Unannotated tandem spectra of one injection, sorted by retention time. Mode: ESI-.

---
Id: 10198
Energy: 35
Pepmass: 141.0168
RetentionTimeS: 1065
MZ: [59.014, 78.918]
intensity: [100, 2]

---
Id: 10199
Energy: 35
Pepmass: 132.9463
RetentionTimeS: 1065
MZ: [59.014, 75.134, 83.388, 88.589, 121.244]
intensity: [100, 16, 16, 15, 20]

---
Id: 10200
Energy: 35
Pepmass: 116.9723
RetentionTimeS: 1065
MZ: [53.081, 59.013, 73.029, 109.951]
intensity: [48, 100, 93, 45]

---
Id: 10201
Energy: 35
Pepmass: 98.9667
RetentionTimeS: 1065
MZ: [59.013, 60.993, 66.035, 88.938]
intensity: [35, 100, 26, 26]

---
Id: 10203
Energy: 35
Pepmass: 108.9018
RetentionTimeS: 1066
MZ: [52.480, 54.129, 71.612, 74.557, 74.879, 80.473, 87.356]
intensity: [75, 73, 80, 76, 79, 81, 100]

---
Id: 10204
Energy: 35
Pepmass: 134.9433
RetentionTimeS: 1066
MZ: [59.013, 66.983, 99.925, 125.073]
intensity: [100, 61, 76, 71]

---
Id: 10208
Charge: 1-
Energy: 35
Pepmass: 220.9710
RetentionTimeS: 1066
MZ: [59.013, 60.972, 67.026, 113.153, 143.110, 205.123]
intensity: [100, 73, 68, 80, 64, 95]

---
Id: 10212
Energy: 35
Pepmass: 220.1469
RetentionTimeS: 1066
MZ: [53.031, 59.013, 62.924, 82.028, 124.843, 148.052, 150.008, 162.803, 205.123, 220.146]
intensity: [34, 38, 32, 32, 34, 44, 39, 31, 62, 100]

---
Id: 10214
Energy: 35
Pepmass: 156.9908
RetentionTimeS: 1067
MZ: [59.014]
intensity: [100]

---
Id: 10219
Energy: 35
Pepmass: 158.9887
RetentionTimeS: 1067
MZ: [59.014, 61.018, 130.969, 143.997]
intensity: [100, 6, 2, 2]

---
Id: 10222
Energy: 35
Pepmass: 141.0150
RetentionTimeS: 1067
MZ: [59.014]
intensity: [100]

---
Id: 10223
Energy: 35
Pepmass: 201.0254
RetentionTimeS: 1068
MZ: [51.567, 53.763, 57.570, 59.013, 67.645, 74.779, 76.785, 94.495, 105.322, 131.272, 134.887, 135.599, 173.554, 177.059, 184.519, 197.419]
intensity: [9, 8, 8, 100, 10, 8, 8, 8, 8, 9, 9, 8, 16, 7, 9, 8]

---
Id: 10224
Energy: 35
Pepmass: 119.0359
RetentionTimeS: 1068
MZ: [59.014]
intensity: [100]

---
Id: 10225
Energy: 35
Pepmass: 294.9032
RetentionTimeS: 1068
MZ: [59.014, 73.997, 77.057, 91.916, 116.910, 207.820]
intensity: [100, 12, 11, 11, 10, 11]

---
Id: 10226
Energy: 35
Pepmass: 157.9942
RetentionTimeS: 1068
MZ: [58.216, 59.014, 60.017, 79.403, 79.844, 82.273, 85.754, 87.728, 89.645, 106.754, 143.779]
intensity: [2, 100, 24, 2, 2, 2, 2, 2, 2, 2, 2]

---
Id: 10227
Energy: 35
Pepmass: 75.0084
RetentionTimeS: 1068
MZ: [73.026, 75.008]
intensity: [66, 100]

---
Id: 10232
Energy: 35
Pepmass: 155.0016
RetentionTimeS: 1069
MZ: [59.014, 76.970]
intensity: [100, 3]

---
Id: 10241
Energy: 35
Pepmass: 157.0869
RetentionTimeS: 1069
MZ: [59.014]
intensity: [100]

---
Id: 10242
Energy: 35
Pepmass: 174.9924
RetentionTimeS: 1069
MZ: [59.014, 60.007, 70.046, 113.106, 139.874, 169.095]
intensity: [100, 13, 14, 15, 14, 14]

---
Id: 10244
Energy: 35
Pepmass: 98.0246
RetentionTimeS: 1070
MZ: [50.151, 51.180, 51.832, 53.002, 57.377, 59.093, 66.832, 78.904, 94.434]
intensity: [80, 88, 84, 84, 96, 96, 100, 87, 99]

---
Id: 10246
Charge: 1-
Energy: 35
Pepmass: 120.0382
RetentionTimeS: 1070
MZ: [59.014, 60.017]
intensity: [100, 13]

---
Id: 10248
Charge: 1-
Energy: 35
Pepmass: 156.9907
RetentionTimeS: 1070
MZ: [59.014]
intensity: [100]

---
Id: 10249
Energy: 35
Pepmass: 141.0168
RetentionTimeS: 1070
MZ: [59.014, 78.918]
intensity: [100, 1]

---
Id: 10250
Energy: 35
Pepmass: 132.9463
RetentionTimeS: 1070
MZ: [55.511, 57.929, 59.014, 62.847, 67.679, 75.735, 99.753, 114.163, 127.662]
intensity: [17, 14, 100, 17, 17, 22, 15, 18, 15]

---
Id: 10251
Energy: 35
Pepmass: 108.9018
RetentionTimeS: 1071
MZ: [54.357, 59.718, 62.849, 73.159, 86.993]
intensity: [84, 71, 84, 100, 92]

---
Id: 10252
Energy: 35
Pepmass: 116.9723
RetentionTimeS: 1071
MZ: [53.575, 59.013, 73.029, 81.159, 85.416, 86.772, 90.138, 94.426, 107.786, 114.478, 114.933]
intensity: [35, 100, 69, 44, 42, 43, 35, 44, 37, 34, 35]

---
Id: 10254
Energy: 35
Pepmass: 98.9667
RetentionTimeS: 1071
MZ: [59.013, 60.037, 60.993, 76.943]
intensity: [47, 37, 100, 28]

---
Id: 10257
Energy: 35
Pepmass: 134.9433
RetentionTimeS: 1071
MZ: [55.983, 59.013, 114.021, 121.013]
intensity: [47, 100, 51, 49]

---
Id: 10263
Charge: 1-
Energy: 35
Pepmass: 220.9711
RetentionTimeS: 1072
MZ: [59.013, 72.992, 91.887, 97.061, 112.071, 149.991, 149.998, 166.983, 205.853, 218.752]
intensity: [100, 42, 39, 38, 42, 60, 49, 50, 43, 46]

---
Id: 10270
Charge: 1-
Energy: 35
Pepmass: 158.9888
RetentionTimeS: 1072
MZ: [59.014, 60.017, 61.018, 96.053, 141.859]
intensity: [100, 2, 6, 2, 2]

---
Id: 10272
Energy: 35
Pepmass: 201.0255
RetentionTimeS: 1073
MZ: [59.014, 92.862, 110.148, 189.871]
intensity: [100, 9, 10, 11]

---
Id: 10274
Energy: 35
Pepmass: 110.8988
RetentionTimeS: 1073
MZ: [76.917, 82.087, 103.959]
intensity: [97, 88, 100]

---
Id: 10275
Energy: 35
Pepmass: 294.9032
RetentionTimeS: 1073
MZ: [58.027, 59.014, 112.896, 129.864, 139.820, 160.149, 205.920, 226.785, 254.252, 292.063]
intensity: [12, 100, 13, 16, 17, 12, 15, 15, 14, 12]

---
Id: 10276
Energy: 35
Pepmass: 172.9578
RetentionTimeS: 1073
MZ: [80.982, 90.993, 110.082, 137.091, 154.947]
intensity: [44, 52, 46, 47, 100]

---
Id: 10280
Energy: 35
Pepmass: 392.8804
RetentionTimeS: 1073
MZ: [59.013, 68.079, 74.019, 85.955, 90.968, 149.991, 150.003, 156.991, 173.193, 255.101, 277.787, 303.226, 324.310]
intensity: [100, 23, 23, 23, 26, 30, 29, 41, 27, 25, 27, 29, 25]

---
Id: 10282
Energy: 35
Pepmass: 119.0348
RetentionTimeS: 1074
MZ: [59.014]
intensity: [100]

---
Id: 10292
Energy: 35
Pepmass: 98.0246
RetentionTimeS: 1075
MZ: [55.155, 55.205, 60.068, 73.761]
intensity: [100, 85, 76, 72]

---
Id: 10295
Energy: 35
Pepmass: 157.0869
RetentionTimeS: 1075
MZ: [59.014]
intensity: [100]

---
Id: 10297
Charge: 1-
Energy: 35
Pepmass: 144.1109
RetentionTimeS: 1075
MZ: [61.988, 86.017, 107.910, 126.130]
intensity: [100, 59, 68, 60]

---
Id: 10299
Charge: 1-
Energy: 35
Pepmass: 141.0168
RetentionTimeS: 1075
MZ: [54.472, 59.014, 78.918, 79.434, 92.873]
intensity: [1, 100, 1, 1, 1]

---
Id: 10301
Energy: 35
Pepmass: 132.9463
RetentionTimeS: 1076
MZ: [54.017, 59.014, 72.101, 88.669]
intensity: [17, 100, 18, 16]

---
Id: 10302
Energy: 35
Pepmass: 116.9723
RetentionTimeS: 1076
MZ: [50.984, 51.053, 59.013, 65.963]
intensity: [44, 44, 100, 46]

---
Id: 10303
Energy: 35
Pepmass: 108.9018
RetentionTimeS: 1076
MZ: [56.363, 61.827, 71.106, 75.213, 75.356, 76.899, 77.363, 80.855, 87.386, 102.450]
intensity: [79, 93, 84, 85, 91, 91, 100, 95, 88, 79]

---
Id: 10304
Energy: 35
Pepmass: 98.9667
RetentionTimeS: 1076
MZ: [59.013, 60.993, 66.939, 66.978, 74.002, 95.887]
intensity: [37, 100, 28, 29, 29, 29]

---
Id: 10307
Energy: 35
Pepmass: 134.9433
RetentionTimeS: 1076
MZ: [59.013, 91.980, 97.078]
intensity: [100, 49, 48]

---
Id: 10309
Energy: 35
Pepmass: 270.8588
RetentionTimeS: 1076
MZ: [57.961, 96.081, 106.926, 110.104, 214.069]
intensity: [96, 91, 90, 100, 87]

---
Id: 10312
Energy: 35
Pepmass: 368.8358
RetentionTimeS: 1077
MZ: [55.948, 132.946, 184.005, 288.350]
intensity: [54, 100, 60, 62]

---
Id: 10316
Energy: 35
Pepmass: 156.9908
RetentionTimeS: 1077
MZ: [59.014]
intensity: [100]

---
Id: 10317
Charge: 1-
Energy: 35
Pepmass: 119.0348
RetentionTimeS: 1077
MZ: [59.014]
intensity: [100]

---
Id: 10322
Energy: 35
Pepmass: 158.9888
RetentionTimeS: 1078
MZ: [59.014, 60.017, 60.224, 61.018, 86.143, 126.363]
intensity: [100, 4, 2, 4, 2, 2]

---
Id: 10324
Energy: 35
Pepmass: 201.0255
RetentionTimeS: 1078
MZ: [59.014, 95.054, 101.923, 180.204, 194.931]
intensity: [100, 9, 10, 9, 10]

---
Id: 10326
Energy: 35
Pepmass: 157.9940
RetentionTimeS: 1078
MZ: [53.904, 59.014, 60.017, 151.074]
intensity: [2, 100, 24, 2]

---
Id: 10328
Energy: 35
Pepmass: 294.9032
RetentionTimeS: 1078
MZ: [57.743, 59.014, 60.947, 71.224, 76.663, 81.663, 84.431, 93.780, 113.655, 121.641, 139.517]
intensity: [10, 100, 12, 12, 13, 12, 10, 11, 10, 13, 11]

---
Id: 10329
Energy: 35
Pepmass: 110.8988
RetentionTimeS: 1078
MZ: [69.710, 80.204, 84.951, 98.386, 102.571, 105.124]
intensity: [100, 83, 85, 90, 89, 92]

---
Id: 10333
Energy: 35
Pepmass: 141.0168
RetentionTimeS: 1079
MZ: [59.014, 65.248, 78.918, 98.275]
intensity: [100, 1, 1, 1]

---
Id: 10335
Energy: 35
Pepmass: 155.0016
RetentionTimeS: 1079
MZ: [59.014, 76.970]
intensity: [100, 2]

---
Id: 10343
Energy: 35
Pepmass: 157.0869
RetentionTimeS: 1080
MZ: [59.014]
intensity: [100]

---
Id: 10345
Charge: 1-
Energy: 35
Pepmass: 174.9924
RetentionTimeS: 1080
MZ: [54.124, 59.013, 64.939, 65.501, 76.761, 119.725, 132.981, 138.623]
intensity: [17, 100, 16, 16, 16, 22, 24, 16]

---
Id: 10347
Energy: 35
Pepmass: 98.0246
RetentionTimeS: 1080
MZ: [51.645, 60.241, 69.646, 83.442]
intensity: [78, 100, 86, 95]

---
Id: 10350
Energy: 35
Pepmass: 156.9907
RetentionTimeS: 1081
MZ: [59.014]
intensity: [100]

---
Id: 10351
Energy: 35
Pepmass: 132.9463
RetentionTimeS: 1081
MZ: [55.087, 59.014, 62.794, 72.492, 75.153, 87.311, 96.204, 105.354, 129.623]
intensity: [12, 100, 14, 13, 16, 14, 14, 13, 13]

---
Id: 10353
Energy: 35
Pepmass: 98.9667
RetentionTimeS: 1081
MZ: [53.789, 55.300, 55.480, 59.013, 60.993, 64.191]
intensity: [23, 28, 24, 42, 100, 24]

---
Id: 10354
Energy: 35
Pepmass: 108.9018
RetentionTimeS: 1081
MZ: [50.048, 52.305, 53.523, 56.770, 60.779, 62.208, 66.591, 75.524, 77.293, 93.833, 94.775, 96.416, 101.784]
intensity: [79, 79, 96, 78, 83, 100, 93, 82, 75, 85, 88, 77, 89]

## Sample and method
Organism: Vibrio cholerae
Acquired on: Thermo Fusion Orbitrap
Sample: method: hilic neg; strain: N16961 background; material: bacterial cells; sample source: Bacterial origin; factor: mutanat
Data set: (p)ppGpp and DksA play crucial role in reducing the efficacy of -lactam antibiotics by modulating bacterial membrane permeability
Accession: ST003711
